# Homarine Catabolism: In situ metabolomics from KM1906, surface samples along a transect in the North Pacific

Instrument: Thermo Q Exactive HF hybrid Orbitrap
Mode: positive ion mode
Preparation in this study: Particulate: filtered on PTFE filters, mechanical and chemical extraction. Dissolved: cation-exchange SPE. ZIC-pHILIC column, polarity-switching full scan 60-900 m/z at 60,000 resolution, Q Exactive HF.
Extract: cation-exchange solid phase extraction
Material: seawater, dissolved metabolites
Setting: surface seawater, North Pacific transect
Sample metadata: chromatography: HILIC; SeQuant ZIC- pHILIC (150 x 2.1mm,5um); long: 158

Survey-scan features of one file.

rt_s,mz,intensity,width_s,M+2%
127,112.076,3.6e5,9,-
127,115.089,2.0e5,6,-
127,145.076,1.5e5,14,-
128,195.123,2.8e6,5,-
128,160.076,1.0e6,12,-
128,96.081,8.0e5,36,-
128,212.149,5.7e5,5,-
128,181.076,4.9e5,10,-
128,155.118,4.1e5,6,-
128,103.087,2.6e5,6,-
128,159.149,2.5e5,9,-
128,239.984,1.8e5,8,-
128,158.071,1.8e5,7,-
129,134.060,2.5e5,6,-
129,237.986,2.0e5,8,-
129,268.061,1.3e5,14,-
130,186.055,3.7e5,12,-
131,135.097,6.8e5,7,-
131,200.165,1.5e5,11,-
131,171.102,1.5e5,9,-
132,228.065,3.6e5,8,-
132,162.055,2.0e5,7,-
132,267.960,2.0e5,5,-
132,234.170,1.3e5,5,-
133,131.061,1.6e6,6,-
133,154.050,7.3e5,10,-
133,138.055,6.6e5,6,-
133,269.959,1.8e5,5,-
133,206.045,1.5e5,8,-
134,146.060,1.4e7,5,-
134,224.071,6.1e6,6,4
134,172.076,1.5e6,5,3
134,202.180,1.5e6,6,-
134,227.175,1.2e6,5,-
134,124.076,8.0e5,9,-
134,158.118,5.8e5,7,-
134,225.055,2.5e5,5,-
134,200.071,1.0e7,4,4
134,239.082,5.3e6,6,-
134,214.050,3.9e6,4,-
134,223.971,3.9e6,4,102
134,198.055,3.2e6,5,2
134,226.050,2.9e6,5,-
134,251.082,1.7e6,7,-
134,171.055,8.1e5,6,-
134,216.066,7.4e5,5,-
134,241.061,5.9e5,7,-
134,248.071,5.3e5,6,13
134,216.102,5.0e5,4,-
134,196.155,3.7e5,3,-
134,98.061,3.4e5,4,-
134,275.082,2.9e5,4,-
134,177.055,2.9e5,4,-
134,94.029,2.9e5,4,-
134,116.017,2.9e5,4,-
134,237.066,2.6e5,5,-
134,206.081,2.5e5,4,-
134,277.061,2.3e5,10,-
134,265.097,2.3e5,13,-
134,155.107,2.2e5,6,-
134,194.118,2.1e5,11,-
134,156.102,2.1e5,8,-
134,95.086,2.0e5,4,-
134,180.021,2.0e5,7,-
134,238.050,2.0e5,5,-
134,185.071,1.9e5,5,-
134,123.056,1.8e5,13,-
134,184.087,1.7e5,6,-
134,192.066,1.7e5,6,-
134,256.061,1.7e5,8,-
134,253.097,1.6e5,9,-
134,192.102,1.5e5,4,-
134,176.071,1.5e5,6,-
134,231.076,1.5e5,5,-
134,187.144,1.5e5,4,-
134,294.076,1.5e5,4,-
134,191.045,1.5e5,6,-
134,232.154,1.4e5,4,-
134,216.160,1.3e5,4,-
135,174.055,1.2e8,4,-
135,188.071,1.4e7,4,1
135,202.086,6.5e6,4,-
135,140.034,5.3e6,15,-
135,247.167,5.2e6,4,-
135,151.097,4.7e6,4,-
135,110.060,3.9e6,7,-
135,201.066,3.6e6,4,-
135,168.123,2.9e6,4,9
135,197.071,2.4e6,15,-
135,124.087,2.2e6,4,-
135,152.071,1.8e6,4,-
135,166.086,1.7e6,4,-
135,161.071,1.7e6,6,-
135,225.066,1.6e6,5,-
135,190.050,1.6e6,4,-
135,266.081,1.6e6,4,4
135,213.066,1.3e6,4,-
135,239.139,1.3e6,4,-
135,215.082,1.2e6,4,-
135,150.076,1.2e6,4,-
135,173.071,1.1e6,24,-
135,223.087,1.1e6,7,-
135,88.040,1.1e6,4,-
135,180.102,9.5e5,4,-
135,284.197,8.3e5,4,-
135,144.102,7.9e5,6,-
135,164.071,7.7e5,4,-
135,199.050,6.6e5,8,-
135,242.045,6.3e5,4,-
135,227.045,5.9e5,4,-
135,265.061,5.6e5,4,-
135,267.077,5.3e5,4,-
135,187.087,5.2e5,5,-
135,249.066,4.9e5,4,-
135,194.045,4.8e5,4,-
135,227.082,4.7e5,5,-
135,217.061,4.6e5,4,-
135,255.077,4.3e5,4,-
135,163.050,4.2e5,14,-
135,215.045,4.1e5,4,-
135,175.052,3.9e5,5,-
135,243.077,3.8e5,4,-
135,169.076,3.8e5,5,-
135,150.055,3.7e5,4,-
135,204.066,3.6e5,4,-
135,203.082,3.6e5,4,-
135,230.081,3.5e5,4,-
135,186.113,3.5e5,4,-
135,178.050,3.4e5,4,-
135,172.039,3.4e5,4,-
135,170.060,3.1e5,4,-
135,89.060,3.1e5,4,-
135,187.050,3.0e5,29,-
135,291.077,3.0e5,6,-
135,212.070,3.0e5,4,-
135,178.086,2.9e5,4,-
135,128.050,2.6e5,6,-
135,263.082,2.5e5,4,-
135,137.071,2.5e5,7,-
135,290.207,2.4e5,5,-
135,227.139,2.4e5,4,-
135,130.065,2.4e5,4,-
135,229.061,2.3e5,4,-
135,149.071,2.3e5,4,-
135,257.056,2.3e5,4,-
135,240.077,2.2e5,5,-
135,217.107,2.2e5,5,-
135,195.134,2.0e5,3,-
135,292.061,1.9e5,18,-
135,230.045,1.9e5,4,-
135,317.092,1.9e5,4,-
135,244.061,1.9e5,4,-
135,212.083,1.8e5,8,-
135,280.061,1.8e5,5,-
135,177.066,1.8e5,8,-
135,217.097,1.7e5,4,-
135,218.081,1.7e5,6,-
135,254.081,1.7e5,4,-
135,253.061,1.6e5,4,-
135,252.077,1.5e5,5,-
135,229.097,1.5e5,6,-
135,185.117,1.5e5,4,-
135,205.061,1.5e5,8,-
135,280.097,1.5e5,4,-
135,205.050,1.4e5,4,-
135,293.092,1.4e5,5,-
135,221.071,1.4e5,10,-
135,254.045,1.4e5,7,-
135,169.086,1.3e5,4,-
136,189.066,1.1e6,6,-
136,280.175,2.1e5,4,-
136,136.039,1.4e5,17,-
136,167.045,1.3e5,6,-
137,225.207,1.7e5,36,-
138,119.061,2.4e6,12,-
138,125.071,4.6e5,17,-
138,89.108,2.7e5,8,-
139,122.024,9.2e5,16,-
139,86.061,3.2e5,22,-
141,116.107,2.8e5,73,-
144,170.071,8.5e5,21,-
144,111.056,2.7e5,16,-
144,89.108,2.4e5,113,-
144,128.954,2.2e5,37,-
144,135.097,1.6e5,17,-
147,113.108,2.4e6,301,-
147,130.159,1.7e5,266,-
147,359.243,1.3e5,36,-
148,147.055,4.4e6,31,-
150,89.072,3.5e5,11,-
150,62.061,3.3e5,153,-
152,314.185,1.6e5,37,-
153,138.055,2.9e6,62,-
153,144.982,2.0e5,405,-
154,146.060,1.1e7,19,1
155,163.039,2.0e5,16,-
157,123.056,3.6e5,17,-
159,89.072,1.7e5,10,-
160,296.046,3.1e6,354,-
160,97.040,7.3e5,5,-
160,190.050,5.1e5,59,-
161,182.165,1.4e5,338,-
162,96.081,5.1e5,28,-
164,96.045,1.8e7,21,-
164,97.048,1.1e6,19,-
164,97.040,9.0e5,15,-
168,139.058,1.8e5,37,-
170,341.104,5.4e5,278,-
171,130.086,5.4e5,34,-
171,150.055,3.9e5,67,-
171,69.045,3.7e5,16,-
174,120.056,5.8e5,28,-
179,175.039,1.9e5,23,-
189,162.055,4.5e5,26,-
189,110.060,2.9e5,21,-
189,164.034,1.5e5,90,-
190,100.076,2.5e5,54,-
191,96.081,5.0e5,50,-
191,114.111,1.4e5,9,-
197,114.111,1.4e5,11,-
199,148.051,1.5e5,37,-
201,186.066,1.8e5,40,-
201,116.071,1.6e5,4,-
202,126.055,2.0e5,9,-
203,122.024,1.4e6,20,-
209,140.034,2.0e6,20,1
210,135.055,8.9e5,21,-
210,269.035,2.9e5,293,-
210,339.264,2.6e5,304,-
214,126.055,2.7e5,18,-
220,98.061,1.7e5,21,-
220,75.056,1.6e5,25,-
221,131.118,2.1e5,20,-
223,117.074,1.8e5,23,-
226,116.071,3.0e6,27,-
226,188.966,2.9e5,20,-
226,190.964,2.6e5,20,-
226,136.039,1.3e5,25,-
229,124.040,2.2e7,35,-
230,97.040,7.5e5,24,-
230,96.081,4.4e5,4,-
230,165.066,1.6e5,35,-
231,110.060,1.1e6,29,-
232,83.061,3.6e6,640,-
234,70.066,3.7e5,18,-
235,112.062,2.6e5,6,-
236,175.050,2.2e5,61,-
238,116.107,2.6e5,89,-
240,96.081,4.6e5,42,-
240,162.055,3.6e5,28,-
240,125.071,2.4e5,83,-
241,132.102,3.4e5,90,-
241,100.076,2.5e5,47,-
241,114.111,1.5e5,85,-
243,70.066,3.5e5,34,-
245,265.004,2.4e5,318,-
248,131.118,2.4e5,24,-
250,95.025,1.8e5,298,-
250,126.055,1.6e5,14,-
253,139.050,2.9e5,12,-
266,190.050,1.7e6,43,-
266,139.050,3.7e5,29,-
267,200.071,4.4e5,38,-
268,383.153,1.6e5,41,-
269,172.039,2.4e5,39,-
271,95.061,1.9e5,25,-
272,131.118,2.1e5,188,-
276,70.066,3.7e5,21,-
276,124.040,2.9e5,50,-
276,62.061,3.4e5,47,-
280,163.050,7.4e5,46,-
283,85.051,3.9e5,22,-
285,89.108,1.8e5,107,-
287,96.081,4.3e5,23,-
290,96.045,1.9e7,28,-
290,97.048,1.0e6,28,-
290,112.062,3.2e5,10,-
293,70.066,3.6e5,35,-
293,100.076,2.3e5,22,-
293,324.077,1.5e5,33,-
305,62.061,3.1e5,11,-
307,116.107,2.3e5,18,-
308,96.081,4.6e5,45,-
308,107.967,1.9e5,35,-
314,143.083,2.4e5,5,-
320,135.097,1.4e5,6,-
324,116.107,2.4e5,16,-
326,181.102,3.0e5,32,-
327,136.051,5.4e5,30,-
327,207.124,3.4e5,456,-
327,135.097,1.6e5,21,-
329,97.084,3.3e5,13,-
333,132.102,3.5e5,11,-
333,97.084,3.4e5,4,-
333,112.062,1.6e5,13,-
341,141.074,5.3e7,35,2
341,97.084,4.6e5,14,-
341,116.107,2.4e5,9,-
342,199.127,2.1e5,27,-
343,138.055,2.5e5,35,-
343,140.068,2.3e5,32,-
343,142.080,1.6e7,35,-
343,162.055,3.5e5,40,-
343,98.091,1.3e5,32,-
346,96.081,4.3e5,72,-
346,132.102,3.5e5,92,-
349,97.085,2.9e5,11,-
352,111.092,6.2e5,85,-
353,174.137,2.0e5,34,-
353,116.107,2.4e5,33,-
355,128.954,1.7e5,52,-
356,61.040,9.6e5,24,-
368,115.123,3.6e5,48,-
368,126.055,2.0e5,9,-
368,95.025,1.3e5,25,-
372,89.108,1.5e5,13,-
375,125.071,2.2e5,60,-
380,116.107,2.2e5,15,-
382,338.342,5.8e5,904,-
382,126.055,2.0e5,14,-
382,128.954,1.8e5,13,-
383,247.167,1.1e6,346,-
386,126.055,2.1e5,12,-
391,248.170,1.4e5,307,-
397,100.076,1.9e5,41,-
398,89.108,1.7e5,23,-
405,70.066,3.9e5,106,-
406,190.964,1.7e5,24,-
407,140.034,2.7e5,33,-
407,188.966,1.6e5,26,-
408,154.050,2.2e5,38,-
409,287.007,1.4e5,26,-
410,139.050,1.5e6,25,-
410,125.071,2.3e5,102,-
412,245.981,1.3e5,27,-
418,76.076,4.5e5,25,-
420,141.074,8.8e5,4,-
420,96.045,3.4e5,4,-
420,142.080,2.5e5,4,-
420,124.040,1.4e5,4,-
423,89.108,1.9e5,139,-
425,117.049,3.9e6,23,2
425,96.081,3.3e5,46,-
426,139.030,1.5e5,18,-
431,115.123,3.2e5,62,-
432,189.066,3.3e5,25,-
435,97.085,3.6e5,5,-
436,87.092,2.6e5,215,-
436,112.040,1.7e5,27,-
438,113.108,1.4e6,4,-
438,183.016,1.7e5,22,-
440,180.008,8.3e5,22,-
440,70.066,3.4e5,74,-
440,225.207,1.4e5,90,-
442,181.012,4.8e7,22,-
442,113.108,1.4e6,13,-
444,294.076,1.6e5,35,-
445,86.061,2.1e5,103,-
446,117.754,2.5e5,15,-
446,118.420,2.4e5,15,-
447,111.092,5.8e5,43,-
447,118.154,3.2e5,10,-
448,259.997,1.4e5,18,-
449,118.018,1.6e5,14,-
449,87.094,1.5e5,17,-
450,176.139,7.5e5,19,-
450,123.097,3.2e5,22,-
450,272.970,1.8e5,246,-
452,118.086,2.4e8,22,-
452,124.100,1.1e7,21,-
452,119.084,9.1e5,22,-
452,151.050,1.4e5,14,-
452,133.099,3.9e5,19,-
452,218.970,2.8e5,22,-
452,130.159,1.7e5,144,-
453,92.037,7.3e5,153,-
453,190.050,7.0e5,26,-
453,100.076,2.4e5,48,-
453,86.061,2.2e5,11,-
453,102.128,1.3e5,47,-
454,132.102,2.9e5,99,-
454,60.065,1.5e5,138,-
455,191.045,1.7e5,26,-
457,141.114,1.3e5,134,-
458,113.108,1.3e6,99,-
458,167.154,1.9e5,90,-
458,100.113,1.5e5,394,-
459,277.199,1.4e5,154,-
462,100.076,2.2e5,124,-
464,174.055,2.4e5,46,-
464,135.055,2.0e5,19,-
468,140.034,1.2e6,22,-
473,112.040,1.8e5,25,-
473,139.143,1.8e5,23,-
476,208.116,1.8e5,22,-
476,141.066,1.7e5,25,-
476,128.954,3.2e5,80,-
476,112.062,1.4e5,14,-
478,191.090,1.6e5,20,-
481,138.055,9.1e5,20,2
